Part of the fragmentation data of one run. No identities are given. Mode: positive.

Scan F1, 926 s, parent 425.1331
|#|m/z|Intensity|
|---:|---:|---:|
|1|173.067|11|
|2|241.178|5|
|3|251.150|4|
|4|267.146|4|
|5|269.169|17|
|6|281.164|7|
|7|299.230|9|
|8|301.184|100|
|9|302.161|22|
|10|353.247|6|
|11|393.292|17|
|12|394.212|5|
|13|407.307|23|
|14|408.300|6|

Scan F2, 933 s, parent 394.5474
|#|m/z|Intensity|
|---:|---:|---:|
|1|119.081|3|
|2|133.116|2|
|3|134.090|100|
|4|135.072|14|
|5|171.133|3|
|6|173.057|7|
|7|251.171|2|
|8|252.136|3|
|9|268.147|10|
|10|269.139|5|
|11|282.114|8|
|12|322.224|36|
|13|323.234|41|
|14|324.246|10|

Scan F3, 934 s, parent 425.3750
|#|m/z|Intensity|
|---:|---:|---:|
|1|249.068|9|
|2|251.156|12|
|3|269.079|13|
|4|283.069|8|
|5|298.106|20|
|6|299.126|14|
|7|300.112|8|
|8|301.153|100|
|9|302.174|37|
|10|323.170|9|
|11|393.266|21|
|12|394.303|10|
|13|407.309|30|
|14|408.334|11|

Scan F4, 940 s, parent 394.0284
|#|m/z|Intensity|
|---:|---:|---:|
|1|199.094|7|
|2|211.118|14|
|3|227.100|7|
|4|251.189|9|
|5|265.191|8|
|6|267.126|33|
|7|268.146|100|
|8|269.123|38|
|9|270.121|7|
|10|283.212|8|
|11|297.196|7|
|12|309.162|10|
|13|323.176|9|
|14|335.258|13|

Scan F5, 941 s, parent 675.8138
|#|m/z|Intensity|
|---:|---:|---:|
|1|231.053|7|
|2|263.041|21|
|3|285.082|13|
|4|337.087|22|
|5|350.116|7|
|6|395.303|6|
|7|419.125|34|
|8|433.178|7|
|9|463.270|26|
|10|541.274|100|
|11|542.365|13|
|12|594.649|11|
|13|615.256|13|
|14|658.304|7|

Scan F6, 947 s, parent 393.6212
|#|m/z|Intensity|
|---:|---:|---:|
|1|134.100|7|
|2|199.124|8|
|3|211.076|7|
|4|249.129|5|
|5|251.152|7|
|6|267.148|23|
|7|268.134|100|
|8|269.141|37|
|9|270.182|6|
|10|283.188|5|
|11|309.181|8|
|12|323.198|6|
|13|335.232|17|
|14|336.251|6|

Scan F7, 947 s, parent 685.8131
|#|m/z|Intensity|
|---:|---:|---:|
|1|347.210|35|
|2|427.397|28|
|3|429.529|29|
|4|431.325|100|
|5|483.522|20|
|6|515.329|57|
|7|518.303|36|
|8|551.211|38|
|9|557.490|58|
|10|616.148|28|
|11|625.678|21|
|12|640.471|38|
|13|658.334|33|
|14|668.270|14|

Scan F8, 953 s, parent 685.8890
|#|m/z|Intensity|
|---:|---:|---:|
|1|351.291|59|
|2|358.803|21|
|3|382.275|23|
|4|406.147|21|
|5|407.149|22|
|6|413.154|30|
|7|515.262|46|
|8|619.336|20|
|9|625.553|22|
|10|640.230|100|
|11|647.460|23|
|12|650.397|26|
|13|651.303|23|
|14|666.412|33|

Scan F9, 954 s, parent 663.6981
|#|m/z|Intensity|
|---:|---:|---:|
|1|336.143|7|
|2|449.281|2|
|3|495.253|24|
|4|496.245|13|
|5|497.253|5|
|6|549.289|5|
|7|550.331|2|
|8|551.294|74|
|9|552.269|30|
|10|553.291|6|
|11|607.356|100|
|12|608.355|26|
|13|631.383|4|
|14|645.483|1|

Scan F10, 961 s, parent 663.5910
|#|m/z|Intensity|
|---:|---:|---:|
|1|336.139|20|
|2|337.147|7|
|3|405.254|4|
|4|449.268|10|
|5|489.396|7|
|6|495.315|31|
|7|496.242|16|
|8|549.288|35|
|9|550.315|8|
|10|551.294|97|
|11|552.287|46|
|12|607.329|100|
|13|608.288|28|
|14|631.381|10|

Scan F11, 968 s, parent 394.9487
|#|m/z|Intensity|
|---:|---:|---:|
|1|173.136|9|
|2|177.116|9|
|3|215.169|9|
|4|229.130|8|
|5|255.181|8|
|6|268.126|19|
|7|269.148|100|
|8|270.127|16|
|9|271.175|16|
|10|293.213|9|
|11|311.182|13|
|12|325.192|9|
|13|337.247|16|
|14|377.279|25|

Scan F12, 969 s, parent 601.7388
|#|m/z|Intensity|
|---:|---:|---:|
|1|332.183|4|
|2|349.139|100|
|3|350.151|17|
|4|391.294|3|
|5|459.314|20|
|6|473.366|4|
|7|535.394|3|
|8|545.226|4|
|9|545.428|6|
|10|583.400|3|
|11|584.412|3|
|12|585.426|3|
|13|586.180|3|
|14|599.316|4|

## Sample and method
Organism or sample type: Fungi
MS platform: amaZon X
Preparation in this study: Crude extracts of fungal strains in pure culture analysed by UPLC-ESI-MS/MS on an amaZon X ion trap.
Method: UPLC-ESI-MS/MS, amaZon X
Setting: root endosphere isolate
Material: crude extract of pure fungal culture
Project: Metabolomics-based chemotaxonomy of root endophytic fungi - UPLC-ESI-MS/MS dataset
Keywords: Endophytes, Fungi
